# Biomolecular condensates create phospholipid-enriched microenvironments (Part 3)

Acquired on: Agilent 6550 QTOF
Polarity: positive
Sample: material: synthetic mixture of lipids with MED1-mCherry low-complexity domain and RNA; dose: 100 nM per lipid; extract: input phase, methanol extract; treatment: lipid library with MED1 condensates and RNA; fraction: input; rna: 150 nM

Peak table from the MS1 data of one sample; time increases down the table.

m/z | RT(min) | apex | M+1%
261.240 | 25.23 | 1.1e4 | -
301.140 | 25.23 | 8.9e3 | -
210.120 | 25.23 | 7.0e3 | -
275.164 | 25.23 | 6.7e3 | -
242.174 | 25.23 | 6.6e3 | -
231.171 | 25.23 | 6.0e3 | -
313.245 | 25.23 | 4.9e3 | -
207.135 | 25.23 | 4.3e3 | -
331.186 | 25.25 | 1.6e4 | -
209.078 | 25.25 | 1.6e4 | -
241.214 | 25.25 | 1.3e4 | 25
269.245 | 25.25 | 1.2e4 | -
227.155 | 25.25 | 1.2e4 | -
341.197 | 25.25 | 1.1e4 | -
214.088 | 25.25 | 1.1e4 | -
104.990 | 25.25 | 8.5e3 | -
291.227 | 25.25 | 8.0e3 | -
265.212 | 25.25 | 7.6e3 | -
248.131 | 25.25 | 7.5e3 | -
269.208 | 25.25 | 6.3e3 | -
271.196 | 25.25 | 5.3e3 | -
301.171 | 25.25 | 5.2e3 | -
280.256 | 25.25 | 4.5e3 | -
139.110 | 25.25 | 4.1e3 | -
302.195 | 25.27 | 4.9e4 | -
327.208 | 25.27 | 1.7e4 | -
213.148 | 25.27 | 1.4e4 | -
323.184 | 25.27 | 1.3e4 | -
245.186 | 25.27 | 1.3e4 | -
300.164 | 25.27 | 1.3e4 | -
255.230 | 25.27 | 1.3e4 | -
279.267 | 25.27 | 8.8e3 | -
219.102 | 25.27 | 7.5e3 | -
316.162 | 25.27 | 7.2e3 | -
211.096 | 25.27 | 6.9e3 | -
247.166 | 25.27 | 6.6e3 | -
99.041 | 25.27 | 5.1e3 | -
105.032 | 25.27 | 5.0e3 | -
207.101 | 25.27 | 3.9e3 | -
413.266 | 25.27 | 3.9e3 | -
